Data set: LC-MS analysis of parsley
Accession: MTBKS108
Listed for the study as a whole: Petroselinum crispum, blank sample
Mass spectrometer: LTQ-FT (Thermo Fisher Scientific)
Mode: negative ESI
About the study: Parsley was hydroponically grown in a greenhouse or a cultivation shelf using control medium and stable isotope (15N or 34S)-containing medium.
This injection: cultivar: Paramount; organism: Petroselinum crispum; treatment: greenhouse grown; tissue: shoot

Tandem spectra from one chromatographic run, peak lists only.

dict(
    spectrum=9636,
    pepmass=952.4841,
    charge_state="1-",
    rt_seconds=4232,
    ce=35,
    peakList=[(936.476,6),(935.415,100),(909.495,26),(908.262,3),(892.525,14),(866.444,100),(865.717,23),(848.334,80),(834.510,3),(822.217,10),(739.643,4),(675.338,6),(674.472,4),(649.404,3),(606.033,5),(597.323,5),(587.272,5),(570.325,3),(545.071,3),(544.380,19),(543.404,20),(381.773,3),(351.315,4),(326.226,17),(325.222,34),(308.241,13),(307.271,8)]
)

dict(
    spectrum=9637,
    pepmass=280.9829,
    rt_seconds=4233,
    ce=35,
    peakList=[(265.876,6),(265.068,71),(263.054,100),(253.986,7),(252.879,3),(242.954,3),(239.156,5),(237.122,76),(236.259,6),(235.006,15),(209.042,9),(190.911,5),(180.202,4),(96.893,4)]
)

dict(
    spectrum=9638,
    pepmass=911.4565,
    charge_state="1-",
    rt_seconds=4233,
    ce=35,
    peakList=[(893.324,100),(882.035,5),(881.337,65),(867.435,7),(863.382,7),(849.453,44),(824.449,28),(795.527,4),(794.813,11),(776.480,7),(762.355,36),(520.467,4),(502.169,23)]
)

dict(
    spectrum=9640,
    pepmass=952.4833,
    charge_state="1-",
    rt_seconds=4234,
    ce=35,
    peakList=[(935.377,100),(909.553,17),(908.939,10),(892.497,8),(866.442,86),(865.787,25),(848.285,68),(822.362,7),(791.358,3),(675.328,8),(674.268,6),(587.723,4),(544.402,13),(543.325,11),(326.170,7),(325.176,21),(308.318,7),(307.129,7),(291.222,4),(278.156,4)]
)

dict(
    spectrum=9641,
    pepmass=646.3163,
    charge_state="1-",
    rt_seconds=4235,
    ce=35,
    peakList=[(373.349,22),(306.236,5),(272.154,100),(254.047,21),(210.096,3)]
)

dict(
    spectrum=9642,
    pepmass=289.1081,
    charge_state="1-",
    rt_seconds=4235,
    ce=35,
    peakList=[(271.165,90),(245.216,100),(227.167,20),(217.167,74),(201.091,75),(199.175,8)]
)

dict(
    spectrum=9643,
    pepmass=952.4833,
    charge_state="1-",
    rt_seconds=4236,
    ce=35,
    peakList=[(937.691,8),(936.559,94),(935.919,16),(910.366,38),(893.508,19),(867.627,99),(866.957,44),(849.503,100),(848.569,10),(823.547,19),(821.765,5),(815.514,4),(792.304,5),(712.266,4),(694.612,4),(676.319,6),(615.555,4),(588.431,9),(545.468,17),(544.237,10),(543.508,6),(508.281,5),(391.239,6),(350.331,5),(327.372,8),(326.037,4),(325.322,5),(292.285,7)]
)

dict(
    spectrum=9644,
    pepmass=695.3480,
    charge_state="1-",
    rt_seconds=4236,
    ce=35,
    peakList=[(677.514,5),(651.055,10),(649.175,48),(630.925,100),(545.281,6),(487.515,5),(404.924,5),(401.119,4),(269.105,10)]
)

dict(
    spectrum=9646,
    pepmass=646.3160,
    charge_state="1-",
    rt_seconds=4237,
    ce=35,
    peakList=[(373.339,20),(306.155,5),(272.142,100),(254.097,21),(210.168,5)]
)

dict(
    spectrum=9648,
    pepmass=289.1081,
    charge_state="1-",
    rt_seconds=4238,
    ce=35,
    peakList=[(271.206,54),(245.100,100),(230.224,3),(227.144,28),(217.093,87),(201.175,73),(199.210,11),(189.165,7)]
)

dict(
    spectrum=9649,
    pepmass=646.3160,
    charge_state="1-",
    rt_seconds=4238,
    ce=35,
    peakList=[(629.318,6),(605.028,16),(603.288,3),(601.318,5),(587.180,16),(374.434,18),(373.314,13),(307.177,5),(306.062,9),(273.137,48),(272.088,100),(255.194,7),(254.081,22),(210.964,3),(210.263,8)]
)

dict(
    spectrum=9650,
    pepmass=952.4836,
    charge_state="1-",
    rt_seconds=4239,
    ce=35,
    peakList=[(936.419,98),(910.320,17),(893.484,10),(867.413,100),(866.416,6),(865.289,3),(849.376,44),(848.575,6),(823.429,5),(792.199,7),(676.290,9),(563.475,4),(545.311,15),(544.298,20),(543.342,4),(382.276,3),(351.289,4),(327.339,6),(326.344,5),(325.156,10),(309.153,4),(308.129,3),(307.312,5)]
)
